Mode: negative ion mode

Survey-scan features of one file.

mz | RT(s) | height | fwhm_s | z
298.795 | 5 | 1.4e1 | 5 | -
362.722 | 7 | 1.2e1 | 9 | -
163.894 | 7 | 9.2e0 | 8 | -
137.010 | 8 | 1.0e1 | 8 | -
442.703 | 9 | 6.1e0 | 5 | -
394.829 | 10 | 1.2e1 | 8 | -
174.893 | 10 | 4.1e0 | 8 | -
310.784 | 11 | 9.1e0 | 4 | -
270.870 | 12 | 9.4e0 | 8 | -
314.783 | 12 | 4.1e0 | 5 | -
408.782 | 14 | 4.1e0 | 10 | -
145.902 | 15 | 1.1e1 | 6 | -
242.875 | 15 | 6.1e0 | 4 | -
392.835 | 16 | 1.1e1 | 12 | -
308.873 | 16 | 9.0e0 | 21 | -
103.922 | 16 | 7.1e0 | 17 | -
176.850 | 17 | 6.1e0 | 7 | -
377.712 | 17 | 3.0e0 | 9 | -
148.902 | 18 | 1.2e1 | 8 | -
299.793 | 19 | 8.1e0 | 5 | -
394.821 | 20 | 1.1e1 | 9 | -
236.826 | 20 | 5.1e0 | 16 | -
240.869 | 22 | 1.1e1 | 4 | -
361.739 | 22 | 1.0e1 | 8 | -
492.722 | 22 | 5.1e0 | 8 | -
303.779 | 23 | 1.5e1 | 7 | -
365.713 | 23 | 7.8e0 | 20 | -
360.719 | 24 | 1.0e1 | 6 | -
166.894 | 24 | 5.1e0 | 12 | -
136.884 | 26 | 3.0e0 | 8 | -
145.897 | 27 | 9.1e0 | 8 | -
305.878 | 27 | 5.1e0 | 10 | -
175.883 | 28 | 6.1e0 | 9 | -
142.899 | 30 | 1.4e1 | 18 | -
304.881 | 30 | 1.0e1 | 7 | -
218.826 | 30 | 8.1e0 | 9 | -
182.857 | 30 | 8.1e0 | 7 | -
465.675 | 30 | 4.1e0 | 8 | -
452.763 | 31 | 7.1e0 | 13 | -
455.683 | 31 | 3.0e0 | 14 | -
178.844 | 32 | 1.2e1 | 9 | -
137.012 | 32 | 1.2e1 | 14 | -
300.793 | 33 | 1.5e1 | 6 | -
188.886 | 33 | 9.1e0 | 7 | -
239.866 | 33 | 6.1e0 | 10 | -
254.846 | 33 | 3.0e0 | 8 | -
137.008 | 34 | 1.5e1 | 13 | -
216.828 | 34 | 1.1e1 | 5 | -
396.832 | 35 | 7.1e0 | 10 | -
394.691 | 35 | 5.1e0 | 7 | -
375.713 | 35 | 5.1e0 | 6 | -
214.833 | 36 | 5.1e0 | 6 | -
179.864 | 38 | 4.0e0 | 9 | -
286.905 | 60 | 9.1e0 | 5 | -
216.980 | 62 | 1.1e1 | 5 | -
122.969 | 63 | 1.5e1 | 8 | -
398.786 | 64 | 1.5e1 | 9 | -
798.715 | 64 | 8.7e0 | 4 | -
246.863 | 65 | 7.1e0 | 10 | -
440.797 | 66 | 8.1e0 | 7 | -
619.759 | 66 | 8.1e0 | 14 | -
418.876 | 67 | 1.5e1 | 7 | -
450.837 | 68 | 7.7e0 | 8 | -
163.890 | 71 | 1.2e1 | 6 | -
145.899 | 75 | 1.2e1 | 21 | -
190.885 | 76 | 1.0e1 | 11 | -
140.900 | 77 | 1.2e1 | 22 | -
554.959 | 79 | 1.1e1 | 13 | -
687.688 | 79 | 6.1e0 | 10 | -
530.979 | 80 | 1.1e1 | 7 | -
188.884 | 80 | 8.1e0 | 12 | -
307.794 | 81 | 1.4e1 | 9 | -
376.814 | 81 | 1.0e1 | 7 | -
554.965 | 86 | 9.5e0 | 7 | -
242.857 | 90 | 1.1e1 | 9 | -
448.687 | 94 | 6.1e0 | 13 | -
116.929 | 95 | 7.1e0 | 6 | -
180.843 | 96 | 6.5e0 | 7 | -
426.838 | 97 | 1.0e1 | 8 | -
565.051 | 97 | 8.9e0 | 11 | -
137.009 | 98 | 1.2e1 | 24 | -
240.860 | 98 | 1.2e1 | 5 | -
412.875 | 99 | 1.4e1 | 5 | -
298.786 | 100 | 6.0e0 | 10 | -
396.836 | 103 | 7.9e0 | 9 | -
307.792 | 104 | 1.4e1 | 12 | -
115.922 | 105 | 8.1e0 | 5 | -
184.884 | 106 | 9.1e0 | 7 | -
102.943 | 106 | 8.1e0 | 5 | -
148.900 | 107 | 1.2e1 | 24 | -
190.888 | 107 | 8.5e0 | 10 | -
394.837 | 109 | 6.6e0 | 9 | -
154.903 | 110 | 4.1e0 | 8 | -
306.083 | 111 | 1.4e1 | 8 | -
102.933 | 111 | 7.1e0 | 6 | -
103.918 | 112 | 4.1e0 | 12 | -
163.885 | 113 | 9.1e0 | 10 | -
101.969 | 113 | 8.8e0 | 6 | -
299.774 | 113 | 6.1e0 | 8 | -
300.792 | 114 | 1.0e1 | 5 | -
375.946 | 117 | 1.1e1 | 4 | -
234.871 | 118 | 4.4e0 | 9 | -
770.993 | 119 | 5.0e0 | 9 | -
301.788 | 121 | 1.2e1 | 16 | -
302.786 | 122 | 1.5e1 | 12 | -
148.902 | 123 | 1.3e1 | 5 | -
102.951 | 125 | 1.2e1 | 14 | -
449.691 | 125 | 6.1e0 | 9 | -
180.845 | 127 | 1.2e1 | 10 | -
303.786 | 127 | 1.1e1 | 20 | -
436.046 | 128 | 1.3e1 | 13 | -
145.899 | 128 | 1.2e1 | 15 | -
394.841 | 128 | 7.1e0 | 7 | -
260.811 | 129 | 5.1e0 | 8 | -
247.938 | 130 | 1.5e1 | 12 | -
182.859 | 131 | 6.1e0 | 9 | -
480.722 | 131 | 5.1e0 | 7 | -
148.901 | 133 | 1.0e1 | 12 | -
137.009 | 134 | 1.4e1 | 11 | -
236.877 | 134 | 3.0e0 | 8 | -
363.726 | 136 | 7.1e0 | 7 | -
542.730 | 137 | 6.1e0 | 10 | -
496.725 | 137 | 5.1e0 | 10 | -
462.668 | 138 | 4.1e0 | 6 | -
401.817 | 140 | 1.1e1 | 10 | -
533.726 | 140 | 4.1e0 | 8 | -
101.966 | 141 | 4.1e0 | 12 | -
462.863 | 142 | 3.0e0 | 4 | -
146.937 | 143 | 1.0e1 | 13 | -
145.897 | 145 | 1.2e1 | 8 | -
103.921 | 145 | 5.4e0 | 12 | -
247.933 | 147 | 1.3e1 | 9 | -
392.834 | 147 | 8.1e0 | 10 | -
163.896 | 147 | 4.1e0 | 10 | -
104.929 | 148 | 5.1e0 | 10 | -
304.863 | 149 | 5.1e0 | 7 | -
188.889 | 149 | 5.1e0 | 7 | -
245.857 | 150 | 6.1e0 | 7 | -
158.936 | 151 | 4.1e0 | 8 | -
259.835 | 152 | 4.1e0 | 12 | -
436.040 | 153 | 6.2e0 | 9 | -
101.968 | 153 | 3.0e0 | 5 | -
450.760 | 154 | 6.1e0 | 9 | -
216.829 | 155 | 8.1e0 | 13 | -
365.716 | 155 | 6.1e0 | 10 | -
538.705 | 155 | 4.5e0 | 6 | -
452.670 | 155 | 4.1e0 | 7 | -
190.892 | 156 | 1.0e1 | 8 | -
102.952 | 156 | 1.0e1 | 11 | -
115.923 | 156 | 5.4e0 | 8 | -
534.737 | 160 | 5.1e0 | 11 | -
384.727 | 160 | 4.1e0 | 8 | -
270.868 | 162 | 7.1e0 | 7 | -
429.809 | 162 | 5.1e0 | 7 | -
137.012 | 163 | 8.7e0 | 12 | -
188.887 | 163 | 6.1e0 | 11 | -
179.863 | 163 | 4.1e0 | 15 | -
306.074 | 166 | 4.5e0 | 11 | -
140.898 | 168 | 1.3e1 | 5 | -
163.889 | 168 | 1.0e1 | 7 | -
310.786 | 168 | 6.1e0 | 6 | -
187.885 | 168 | 4.1e0 | 8 | -
238.867 | 169 | 6.1e0 | 10 | -
305.786 | 170 | 1.5e1 | 11 | -
137.007 | 170 | 9.1e0 | 13 | -
305.865 | 171 | 6.1e0 | 10 | -
605.619 | 172 | 3.0e0 | 7 | -
301.782 | 173 | 1.3e1 | 10 | -
180.839 | 174 | 8.9e0 | 6 | -
154.948 | 174 | 7.1e0 | 6 | -
102.951 | 176 | 9.4e0 | 6 | -
148.899 | 177 | 1.3e1 | 12 | -
611.148 | 178 | 1.1e1 | 12 | -
304.776 | 179 | 1.6e1 | 8 | -
300.786 | 179 | 1.1e1 | 15 | -
366.732 | 179 | 7.1e0 | 8 | -
638.590 | 179 | 4.6e0 | 6 | -
180.887 | 180 | 3.9e0 | 8 | -
188.893 | 181 | 5.1e0 | 8 | -
115.920 | 181 | 5.1e0 | 18 | -
137.010 | 182 | 1.3e1 | 6 | -
116.929 | 182 | 1.2e1 | 34 | -
392.819 | 182 | 5.1e0 | 12 | -
396.838 | 182 | 4.7e0 | 5 | -
148.903 | 183 | 1.5e1 | 10 | -
189.886 | 183 | 7.1e0 | 6 | -
145.901 | 184 | 1.1e1 | 24 | -
214.828 | 184 | 5.9e0 | 12 | -
216.829 | 186 | 6.1e0 | 8 | -
174.862 | 188 | 7.1e0 | 15 | -
217.823 | 189 | 4.1e0 | 8 | -
188.886 | 190 | 6.1e0 | 6 | -
238.866 | 192 | 5.1e0 | 8 | -
220.826 | 193 | 6.1e0 | 8 | -
184.888 | 194 | 1.0e1 | 5 | -
785.152 | 195 | 9.1e0 | 5 | -
245.857 | 196 | 7.1e0 | 6 | -
140.898 | 198 | 1.4e1 | 24 | -
140.902 | 199 | 1.4e1 | 19 | -
242.863 | 204 | 1.5e1 | 8 | -
